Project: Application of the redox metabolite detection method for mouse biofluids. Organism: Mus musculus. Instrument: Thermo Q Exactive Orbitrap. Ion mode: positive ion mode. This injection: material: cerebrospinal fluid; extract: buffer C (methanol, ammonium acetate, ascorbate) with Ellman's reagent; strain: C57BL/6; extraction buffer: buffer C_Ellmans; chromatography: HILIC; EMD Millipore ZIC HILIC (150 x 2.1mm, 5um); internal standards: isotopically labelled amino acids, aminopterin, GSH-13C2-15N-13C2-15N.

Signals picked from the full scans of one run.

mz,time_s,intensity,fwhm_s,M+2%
413.959,268,1.3e5,9,-
130.050,271,1.7e5,35,-
74.096,272,4.7e6,22,-
220.118,274,2.2e6,12,-
398.977,274,9.6e5,10,14
355.005,274,3.5e5,12,9
143.081,274,2.1e5,23,-
337.030,277,3.0e5,21,11
297.180,277,1.8e5,18,-
418.961,278,6.5e6,50,8
814.932,278,2.0e6,60,24
289.055,278,4.4e5,13,-
489.397,278,1.7e5,66,-
450.933,280,2.8e5,62,14
334.113,281,1.4e5,13,-
114.066,287,1.6e6,18,-
817.932,290,1.4e5,57,-
435.938,290,1.4e5,56,-
176.113,296,7.0e6,19,-
166.086,296,2.2e6,12,-
120.081,296,1.3e6,19,-
415.098,296,4.8e5,28,-
431.093,296,3.7e5,29,-
128.101,296,2.5e5,18,-
129.105,297,3.4e6,16,-
434.935,297,7.6e5,78,-
175.110,297,5.6e5,18,-
201.087,299,1.7e5,44,-
74.096,300,5.8e6,31,-
158.117,300,2.5e5,21,-
304.299,300,1.3e5,177,-
114.091,302,5.8e5,131,-
239.139,302,3.3e5,299,-
148.060,306,8.7e5,69,-
238.099,309,3.6e5,6,35
139.123,309,3.3e5,32,-
111.092,309,1.8e5,7,-
221.110,309,1.4e5,6,-
137.046,316,7.7e5,19,-
474.009,322,2.7e5,63,-
836.914,325,4.8e5,78,-
173.092,328,4.0e5,22,-
448.363,330,4.1e5,147,-
361.365,330,1.6e5,96,-
74.096,331,6.5e6,31,-
144.102,331,5.0e5,19,-
448.290,331,1.4e5,161,-
132.102,333,4.5e5,30,-
130.159,337,1.5e6,16,-
284.196,337,2.6e5,159,-
572.488,337,2.6e5,213,-
545.460,337,2.4e5,222,-
74.096,339,5.3e6,6,-
837.917,342,1.7e5,83,-
130.159,343,1.6e6,6,-
76.076,345,2.1e5,19,-
445.978,347,1.3e6,6,-
447.973,347,1.4e5,6,-
204.123,352,5.4e5,21,-
440.943,358,2.5e5,61,-
106.086,359,2.5e5,16,-
130.159,361,3.1e6,28,-
92.110,361,3.5e5,25,-
137.046,361,2.4e5,27,-
139.119,365,2.3e6,24,-
118.086,367,1.2e6,15,-
192.050,370,1.3e6,39,-
156.072,371,1.8e6,9,-
150.058,374,1.0e6,10,-
784.958,374,1.6e5,9,21
237.196,374,1.3e5,61,-
524.043,376,2.2e5,10,-
174.076,376,1.8e5,30,-
165.051,376,1.8e5,25,-
806.940,376,1.7e5,12,26
367.005,377,1.8e6,9,9
388.987,377,1.5e6,7,9
404.961,377,3.0e5,7,-
219.097,377,2.6e5,7,-
245.076,377,2.0e5,10,-
348.994,377,1.8e5,9,-
776.966,377,1.6e5,7,-
410.968,377,1.6e5,10,-
168.011,377,1.5e5,9,-
156.072,379,5.2e6,7,-
257.076,379,9.0e5,13,-
188.070,379,6.8e5,16,-
205.097,379,6.8e5,16,-
275.087,379,3.5e5,13,-
150.058,380,1.9e6,7,4
138.048,380,1.7e6,10,-
133.032,380,4.1e5,10,-
155.069,380,2.4e5,10,-
158.068,380,2.3e5,10,-
312.120,380,1.9e5,10,-
109.063,380,1.9e5,9,-
230.066,380,1.4e5,7,-
130.050,382,6.2e5,10,-
203.102,382,3.2e5,19,-
211.069,382,1.5e5,9,-
189.087,383,1.3e6,9,-
190.107,383,5.0e5,152,-
172.060,383,4.6e5,34,-
102.055,383,1.6e5,31,-
170.970,386,3.9e5,12,-
418.961,389,1.3e6,6,-
445.978,389,6.2e5,6,-
814.932,389,4.3e5,7,-
434.935,389,2.2e5,6,-
139.050,390,1.4e6,13,-
256.092,390,2.7e5,18,-
138.055,390,1.5e5,22,-
244.092,395,4.0e5,22,-
159.076,395,3.8e5,21,-
112.050,395,3.8e5,22,-
517.429,395,2.7e5,232,-
379.237,395,2.0e5,594,-
538.004,395,1.7e5,16,13
544.457,396,6.1e5,232,-
141.066,396,3.8e5,18,-
464.373,396,2.3e5,192,-
174.998,399,1.9e5,92,-
236.998,399,1.4e5,120,-
229.154,404,5.7e5,17,-
185.165,404,2.4e5,30,-
157.061,404,1.7e5,24,-
224.113,404,1.7e5,19,-
236.149,410,1.9e5,18,-
282.119,410,1.5e5,24,-
199.071,414,1.3e5,15,-
217.082,416,8.0e5,15,-
418.961,417,1.1e6,6,-
171.113,417,5.5e5,271,-
445.977,417,4.6e5,6,-
814.933,417,4.0e5,7,-
434.935,417,2.3e5,4,-
238.099,417,2.0e5,13,-
204.087,417,1.9e5,60,-
111.092,417,1.8e5,10,-
165.087,417,1.4e5,15,-
203.139,419,1.3e5,18,-
243.170,420,1.5e5,18,-
118.086,425,4.3e5,19,-
456.162,425,1.7e5,16,-
124.100,426,1.2e6,18,-
120.065,426,1.1e6,26,-
170.092,426,5.0e5,18,-
436.341,426,2.9e5,159,-
124.087,426,2.0e5,76,-
77.091,428,2.6e5,17,-
407.269,434,2.4e5,179,-
74.096,435,6.6e6,11,-
130.159,435,1.6e6,131,-
145.099,440,1.5e5,6,-
239.063,445,1.5e5,18,-
217.082,446,5.6e5,20,-
75.076,446,2.4e5,20,-
121.081,446,2.4e5,20,-
122.084,448,7.4e6,20,-
116.071,448,5.6e5,20,-
418.961,448,1.5e5,6,-
165.055,449,2.7e5,20,-
191.105,449,1.7e5,18,-
174.085,451,5.0e5,18,-
182.081,454,1.0e6,20,-
145.099,454,4.8e5,18,-
136.076,454,2.1e5,20,-
192.108,455,2.5e6,18,-
189.123,455,1.7e5,17,-
130.067,455,1.6e5,14,-
256.092,457,1.0e6,18,-
201.050,457,1.8e5,17,-
236.014,458,5.4e5,24,-
189.087,463,3.2e5,18,-
122.081,464,1.8e5,18,-
318.079,473,1.7e5,23,-
278.086,475,3.1e5,21,-
74.096,479,5.2e6,8,-
162.112,479,2.7e6,17,-
203.066,479,1.5e6,15,-
185.056,479,5.4e5,15,-
225.048,479,3.4e5,17,-
160.133,479,2.1e5,17,-
194.084,479,1.9e5,35,-
167.045,479,1.9e5,15,-
253.103,479,1.7e5,27,-
212.095,481,2.8e6,79,-
155.045,481,1.7e5,18,-
190.034,481,1.3e5,90,-
137.035,481,1.3e5,15,-
214.091,481,1.3e5,41,-
255.118,484,1.8e5,17,-
74.096,485,6.6e6,17,-
237.108,485,8.3e5,26,-
175.108,485,4.4e5,17,-
213.098,485,2.3e5,35,-
166.053,485,1.8e5,15,-
323.012,487,5.0e5,20,-
172.067,487,1.7e5,17,-
202.034,488,6.3e5,15,-
